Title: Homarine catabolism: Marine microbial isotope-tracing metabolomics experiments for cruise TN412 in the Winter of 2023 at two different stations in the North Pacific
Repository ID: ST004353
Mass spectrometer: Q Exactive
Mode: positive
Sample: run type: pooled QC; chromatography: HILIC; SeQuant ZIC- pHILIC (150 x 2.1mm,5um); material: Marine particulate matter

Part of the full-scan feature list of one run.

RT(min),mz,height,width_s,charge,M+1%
4.08,230.140,3.2e4,49,-,-
4.08,98.061,2.4e4,8,-,-
4.08,357.967,2.4e4,14,-,-
4.12,159.063,8.7e4,17,-,-
4.12,145.097,3.1e4,21,-,-
4.12,446.847,2.9e4,10,-,-
4.13,212.936,2.6e4,21,-,-
4.13,173.081,2.5e4,20,-,-
4.15,96.081,8.5e4,6,-,-
4.15,112.422,6.2e4,10,-,-
4.15,171.138,3.9e4,52,-,-
4.15,253.924,2.9e4,14,-,-
4.15,233.186,2.4e4,13,-,-
4.16,473.198,1.2e5,41,-,-
4.16,137.081,5.6e4,13,-,-
4.16,216.171,5.3e4,6,-,-
4.16,84.081,2.9e4,59,-,-
4.16,95.019,2.7e4,60,-,-
4.18,124.112,4.4e4,35,-,-
4.18,202.217,3.3e4,24,-,-
4.18,462.917,2.8e4,16,-,-
4.19,108.081,3.2e4,27,-,-
4.21,96.081,9.4e4,17,-,-
4.22,161.129,1.7e5,11,-,-
4.22,127.087,2.5e4,10,-,-
4.24,113.110,2.3e5,35,-,-
4.25,112.421,5.5e4,5,-,-
4.25,297.041,2.6e4,7,-,-
4.25,354.994,2.5e4,7,-,-
4.27,118.123,8.1e4,30,-,-
4.28,253.924,3.6e4,17,-,-
4.28,120.066,2.7e4,11,-,-
4.28,105.070,2.5e4,6,-,-
4.30,144.138,7.1e4,19,-,-
4.30,112.422,5.5e4,4,-,-
4.30,89.060,3.5e4,61,-,-
4.30,246.243,3.4e4,26,-,-
4.30,125.096,3.2e4,17,-,-
4.31,207.018,3.2e4,7,-,-
4.33,93.041,7.9e4,15,-,-
4.33,102.055,2.8e4,6,-,-
4.33,432.238,2.8e4,8,-,-
4.33,112.002,2.6e4,17,-,-
4.33,215.077,2.3e4,18,-,-
4.34,206.067,2.4e4,22,-,-
4.36,93.045,1.2e5,35,-,-
4.36,140.054,4.6e4,28,-,-
4.36,212.074,4.5e4,5,-,-
4.36,199.169,3.0e4,31,-,-
4.36,186.222,2.5e4,12,-,-
4.39,318.028,3.2e4,20,-,-
4.39,223.118,2.9e4,6,-,-
4.39,127.087,2.4e4,15,-,-
4.41,163.076,4.2e4,29,-,-
4.41,112.051,3.4e4,5,-,-
4.41,173.081,2.6e4,6,-,-
4.41,402.212,2.6e4,16,-,-
4.42,122.043,6.7e4,28,-,-
4.42,233.186,3.0e4,11,-,-
4.42,257.267,2.4e4,17,-,-
4.44,158.154,3.1e4,82,-,-
4.44,402.883,2.9e4,10,-,-
4.44,213.093,2.7e4,6,-,-
4.44,233.915,2.6e4,8,-,-
4.44,107.086,2.5e4,24,-,-
4.45,188.128,1.1e5,31,-,-
4.45,338.056,4.4e4,19,-,-
4.45,66.035,3.1e4,22,-,-
4.45,150.027,2.7e4,15,-,-
4.47,199.181,3.6e4,17,-,-
4.47,484.898,2.9e4,38,-,-
4.48,194.067,6.6e4,21,-,-
4.48,332.186,2.5e4,13,-,-
4.48,227.201,2.5e4,16,-,-
4.50,207.018,2.7e4,6,-,-
4.50,205.107,2.4e4,10,-,-
4.51,170.118,1.3e5,31,-,-
4.51,91.030,9.3e4,147,-,-
4.51,112.051,3.9e4,6,-,-
4.51,210.110,3.3e4,8,-,-
4.53,96.081,8.2e4,9,-,-
4.53,142.123,7.5e4,33,-,-
4.53,125.096,3.3e4,9,-,-
4.53,340.349,2.9e4,14,-,-
4.53,239.149,2.7e4,26,-,-
4.53,235.913,2.6e4,11,-,-
4.53,262.144,2.5e4,12,-,-
4.54,112.421,4.9e4,13,-,-
4.54,110.061,2.4e4,13,-,-
4.56,399.109,3.3e4,12,-,-
4.56,213.093,2.9e4,5,-,-
4.56,112.051,2.7e4,5,-,-
4.56,244.191,2.4e4,17,-,-
4.57,251.160,4.9e4,25,-,-
4.57,279.159,4.3e4,45,-,-
4.57,446.847,2.5e4,12,-,-
4.59,266.007,3.4e4,24,-,-
4.61,99.044,2.5e4,26,-,-
4.62,112.087,6.2e4,10,-,-
4.62,105.045,5.3e4,58,-,-
4.62,112.175,2.6e4,6,-,-
4.62,160.097,2.4e4,12,-,-
4.65,246.243,3.6e4,42,-,-
4.65,228.123,3.4e4,55,-,-
4.65,432.238,3.4e4,32,-,-
4.67,384.358,3.3e4,37,-,-
4.68,137.069,1.2e5,15,-,-
4.68,223.118,3.1e4,13,-,-
4.68,300.202,2.4e4,7,-,-
4.70,313.996,1.2e5,122,-,-
4.70,127.033,2.5e4,13,-,-
4.71,103.087,2.2e5,4,-,-
4.71,127.087,1.9e5,6,-,-
4.71,115.087,1.8e5,13,-,-
4.71,526.884,1.8e5,4,-,-
4.71,117.066,1.8e5,4,-,-
4.71,130.086,1.8e5,4,-,-
4.71,380.901,1.7e5,5,-,-
4.71,402.883,1.6e5,5,-,-
4.71,217.106,1.6e5,4,-,-
4.71,90.092,1.5e5,65,-,-
4.71,73.077,1.4e5,5,-,-
4.71,109.076,1.4e5,4,-,-
4.71,141.114,1.3e5,4,-,-
4.71,89.072,1.2e5,4,-,-
4.71,464.883,1.2e5,4,-,-
4.71,112.087,1.2e5,10,-,-
4.71,212.936,1.0e5,5,-,-
4.71,99.092,9.1e4,8,-,-
4.71,424.864,9.0e4,5,-,-
4.71,148.097,8.7e4,4,-,-
4.71,114.128,8.0e4,5,-,-
4.71,139.123,6.4e4,9,-,-
4.71,110.072,5.6e4,7,-,-
4.71,253.924,5.4e4,9,-,-
4.71,157.097,5.3e4,11,-,-
4.71,138.066,5.1e4,16,-,-
4.71,131.118,3.7e4,88,-,-
4.71,102.128,3.6e4,25,-,-
4.71,354.099,3.6e4,59,-,-
4.71,284.170,3.5e4,14,-,-
4.71,100.040,3.1e4,35,-,-
4.71,112.076,2.4e4,39,-,-
4.73,244.264,2.7e4,16,-,-
4.73,257.150,2.5e4,21,-,-
4.74,81.045,1.5e5,254,-,-
4.74,135.102,3.5e4,46,-,-
4.74,279.019,2.4e4,6,-,-
4.76,254.161,5.5e4,17,-,-
4.76,210.106,2.4e4,9,-,-
4.76,174.185,2.4e4,12,-,-
4.77,192.077,8.3e4,14,-,-
4.77,380.192,3.6e4,46,-,-
4.79,112.421,5.2e4,10,-,-
4.79,315.301,3.8e4,79,-,-
4.79,106.053,3.6e4,34,-,-
4.79,189.123,2.4e4,17,-,-
4.80,243.207,2.5e4,9,-,-
4.82,112.421,5.2e4,9,-,-
4.83,209.103,2.2e5,23,-,-
4.83,80.050,1.1e5,156,-,-
4.83,112.062,7.3e4,16,-,-
4.83,231.085,4.4e4,11,-,-
4.83,112.200,4.1e4,46,-,-
4.83,112.175,3.3e4,7,-,-
4.83,107.061,2.6e4,14,-,-
4.83,208.170,2.6e4,19,-,-
4.85,273.095,1.3e5,96,-,-
4.85,239.149,3.2e4,21,-,-
4.85,112.050,2.8e4,7,-,-
4.85,172.097,2.8e4,16,-,-
4.85,226.053,2.7e4,13,-,-
4.87,355.368,2.6e4,9,-,-
4.88,154.086,2.6e4,15,-,-
4.88,111.081,2.4e4,6,-,-
4.88,330.264,2.3e4,7,-,-
4.90,131.057,3.7e4,27,-,-
4.90,89.060,2.9e4,24,-,-
4.94,74.061,7.8e4,50,-,-
4.94,150.027,2.7e4,16,-,-
4.96,114.119,1.9e5,436,-,-
4.96,362.023,5.1e4,21,-,-
4.96,125.043,4.7e4,38,-,-
4.96,65.027,3.0e4,45,-,-
4.97,87.092,2.3e5,4,-,-
4.97,127.087,5.0e4,12,-,-
4.97,177.055,4.1e4,89,-,-
4.97,384.358,3.1e4,8,-,-
4.97,215.088,2.8e4,27,-,-
4.97,227.196,2.3e4,8,-,-
4.99,113.110,2.3e5,39,-,-
5.00,112.421,6.3e4,5,-,-
5.00,340.348,2.5e4,21,-,-
5.02,85.077,6.5e4,8,-,-
5.02,336.326,5.3e4,157,-,-
5.02,122.097,4.0e4,26,-,-
5.02,157.097,3.2e4,10,-,-
5.02,369.135,3.0e4,11,-,-
5.02,282.030,2.6e4,18,-,-
5.02,415.211,2.4e4,6,-,-
5.03,132.102,7.0e4,23,-,-
5.03,233.112,2.9e4,14,-,-
5.03,354.994,2.8e4,12,-,-
5.03,215.068,2.5e4,17,-,-
5.03,334.311,2.5e4,5,-,-
5.05,400.916,3.7e4,73,-,-
5.05,212.936,3.0e4,19,-,-
5.06,269.108,1.2e5,25,-,-
5.06,149.092,2.8e4,15,-,-
5.06,207.018,2.6e4,21,-,-
5.06,101.108,2.5e4,6,-,-
5.08,171.138,3.4e4,52,-,-
5.08,213.093,3.0e4,82,-,-
5.09,212.074,5.0e4,10,-,-
5.09,241.004,4.7e4,114,-,-
5.09,108.081,3.3e4,31,-,-
5.11,269.101,9.6e4,23,-,-
5.11,338.056,3.6e4,9,-,-
5.11,139.018,2.3e4,14,-,-
5.13,89.060,2.5e4,5,-,-
5.14,278.203,2.4e4,5,-,-
5.16,335.978,7.9e4,54,-,-
5.16,85.051,7.9e4,13,-,-
5.16,239.149,3.3e4,13,-,-
5.17,112.421,5.4e4,10,-,-
5.17,401.247,2.6e4,11,-,-
5.19,127.033,3.3e4,28,-,-
5.19,104.107,2.8e4,18,-,-
5.19,352.072,2.4e4,6,-,-
5.20,214.065,2.4e5,50,-,-
5.20,156.102,2.6e4,10,-,-
5.22,244.264,2.4e4,15,-,-
5.23,179.118,2.4e4,8,-,-
5.25,384.358,3.0e4,12,-,-
5.25,270.104,2.5e4,7,-,-
5.25,142.123,2.3e4,6,-,-
5.28,66.035,3.3e4,81,-,-
5.28,215.068,3.2e4,5,-,-
5.28,506.880,3.1e4,23,-,-
5.28,139.059,3.1e4,15,-,-
5.28,432.238,2.7e4,12,-,-
5.28,217.089,2.6e4,38,-,-
5.29,431.100,3.4e4,17,-,-
5.29,118.123,3.3e4,12,-,-
5.29,92.058,2.4e4,35,-,-
5.31,145.061,3.5e4,5,-,-
5.31,139.018,3.0e4,12,-,-
5.31,180.102,2.6e4,4,-,-
5.31,257.150,2.6e4,9,-,-
5.31,112.051,2.4e4,7,-,-
5.34,226.129,5.4e4,20,-,-
5.34,392.288,4.4e4,118,-,-
5.34,446.846,3.0e4,6,-,-
5.35,67.055,7.8e4,21,-,-
5.35,146.064,4.9e4,17,-,-
5.35,129.957,3.3e4,54,-,-
5.37,112.421,5.2e4,13,-,-
5.37,104.037,2.4e4,49,-,-
5.39,380.901,3.3e4,52,-,-
5.40,87.092,1.8e5,4,-,-
5.40,101.072,1.1e5,4,-,-
5.40,111.092,1.0e5,4,-,-
5.40,198.080,6.3e4,17,-,-
5.40,69.045,5.2e4,10,-,-
5.40,73.077,3.8e4,26,-,-
5.40,127.087,3.3e4,17,-,-
5.42,386.042,7.7e4,16,-,-
5.42,212.074,4.9e4,14,-,-
5.42,100.040,3.2e4,42,-,-
5.42,126.066,2.3e4,6,-,-
5.42,119.036,2.3e4,6,-,-
5.43,292.014,2.1e5,288,-,-
5.43,163.075,3.8e4,11,-,-
5.45,107.071,3.9e4,38,-,-
5.45,484.899,3.3e4,72,-,-
5.45,375.971,2.6e4,14,-,-
5.45,266.007,2.5e4,17,-,-
5.45,257.150,2.5e4,19,-,-
5.45,335.158,2.3e4,9,-,-
5.46,109.102,3.2e4,59,-,-
5.46,415.211,3.1e4,11,-,-
5.46,145.061,2.8e4,6,-,-
5.48,244.264,3.0e4,10,-,-
5.48,150.027,2.7e4,22,-,-
5.49,147.113,9.7e4,18,-,-
5.49,153.139,4.0e4,9,-,-
5.49,156.102,2.8e4,12,-,-
5.49,282.030,2.6e4,19,-,-
5.49,145.986,2.4e4,6,-,-
5.51,313.176,9.8e4,165,-,-
5.51,115.051,3.3e4,18,-,-
5.51,89.060,2.4e4,21,-,-
5.52,258.170,7.3e4,27,-,-
5.54,88.051,3.7e4,78,-,-
5.54,399.109,3.3e4,52,-,-
5.54,226.053,2.8e4,21,-,-
5.55,106.053,2.8e4,30,-,-
5.55,139.018,2.4e4,26,-,-
5.57,112.062,1.4e5,13,-,-
5.57,212.074,7.2e4,32,-,-
5.57,96.045,6.9e4,11,-,-
5.57,96.056,4.9e4,9,-,-
5.57,111.067,4.1e4,22,-,-
5.57,355.368,3.5e4,30,-,-
5.57,84.081,3.5e4,48,-,-
5.57,112.051,3.5e4,5,-,-
5.58,112.421,6.1e4,15,-,-
5.58,84.056,2.8e4,10,-,-
5.58,366.373,2.5e4,10,-,-
5.60,97.040,6.3e4,12,-,-
5.60,120.056,3.6e4,13,-,-
5.60,121.040,3.0e4,11,-,-
5.61,67.055,7.3e4,50,-,-
5.61,193.095,3.9e4,39,-,-
5.61,85.052,3.3e4,21,-,-
5.61,142.123,3.2e4,26,-,-
5.61,245.096,2.3e4,27,-,-
5.63,87.092,1.7e5,4,-,-
5.63,96.081,1.1e5,72,-,-
5.63,97.076,9.9e4,4,-,-
5.63,111.092,8.5e4,5,-,-
5.63,69.045,6.5e4,12,-,-
5.63,123.056,3.6e4,43,-,-
5.63,107.061,3.4e4,15,-,-
5.66,167.107,2.5e4,14,-,-
5.68,402.882,3.2e4,51,-,-
5.68,233.112,2.7e4,15,-,-
5.69,158.154,3.3e4,49,-,-
5.69,186.222,2.9e4,16,-,-
5.69,65.027,2.6e4,4,-,-
5.69,95.019,2.4e4,24,-,-
5.71,114.067,1.4e5,18,-,-
5.71,257.267,3.7e4,28,-,-
5.71,108.081,3.3e4,33,-,-
5.71,138.066,2.9e4,29,-,-
5.71,432.238,2.9e4,25,-,-
5.71,194.139,2.8e4,16,-,-
5.71,112.002,2.6e4,11,-,-
5.72,110.061,6.9e4,23,-,-
5.74,82.066,4.4e4,7,-,-
5.74,335.158,2.6e4,16,-,-
5.75,80.050,1.4e5,41,-,-
5.77,354.994,2.9e4,21,-,-
5.77,526.883,2.5e4,11,-,-
5.78,91.051,2.6e4,23,-,-
5.78,402.016,2.4e4,9,-,-
5.81,117.066,5.9e4,27,-,-
5.81,210.059,4.4e4,61,-,-
5.81,135.102,3.6e4,53,-,-
5.83,112.421,4.5e4,13,-,-
5.83,158.081,3.0e4,24,-,-
5.83,188.027,2.4e4,8,-,-
5.83,180.102,2.4e4,24,-,-
5.84,310.311,2.7e4,10,-,-
5.84,334.310,2.7e4,17,-,-
5.84,172.884,2.6e4,6,-,-
5.84,227.193,2.4e4,16,-,-
5.86,207.124,1.4e5,346,-,-
5.86,253.924,5.9e4,10,-,-
5.86,153.139,5.1e4,6,-,-
5.86,145.986,2.7e4,24,-,-
5.87,139.050,3.3e4,11,-,-
5.87,228.123,3.1e4,27,-,-
5.89,341.037,3.3e4,6,-,-
5.89,114.113,2.6e4,8,-,-
5.90,116.071,3.2e4,16,-,-
5.90,109.102,3.0e4,23,-,-
5.90,89.060,2.8e4,19,-,-
5.90,266.007,2.7e4,8,-,-
5.90,354.099,2.6e4,7,-,-
5.90,102.128,2.6e4,21,-,-
5.92,277.199,1.6e5,445,-,-
5.92,400.244,9.3e4,118,1,27
5.92,298.909,4.3e4,20,-,-
5.92,157.097,2.9e4,62,-,-
5.92,112.076,2.8e4,14,-,-
5.93,147.959,6.0e4,23,-,-
5.93,112.421,4.9e4,6,-,-
5.93,313.143,4.5e4,103,-,-
5.93,365.207,3.6e4,91,-,-
5.95,98.097,2.4e5,53,-,-
5.95,339.345,2.1e5,449,-,-
5.95,144.069,8.2e4,5,-,-
5.95,234.185,4.9e4,140,-,-
5.97,116.107,1.4e5,40,-,-
5.98,160.097,3.8e4,40,-,-
5.98,158.081,3.1e4,16,-,-
6.00,126.066,3.5e4,20,-,-
6.00,230.140,3.3e4,70,-,-
6.00,112.002,3.2e4,5,-,-
6.00,208.170,2.8e4,23,-,-
6.01,192.945,1.5e5,13,-,-
6.01,277.922,1.4e5,12,-,-
6.01,317.915,5.4e4,15,-,-
6.01,213.931,3.9e4,15,-,-
6.01,199.169,3.3e4,30,-,-
6.01,112.222,2.8e4,9,-,-
6.01,233.112,2.7e4,13,-,-
6.03,447.878,7.4e4,10,-,-
6.03,489.010,5.3e4,12,-,-
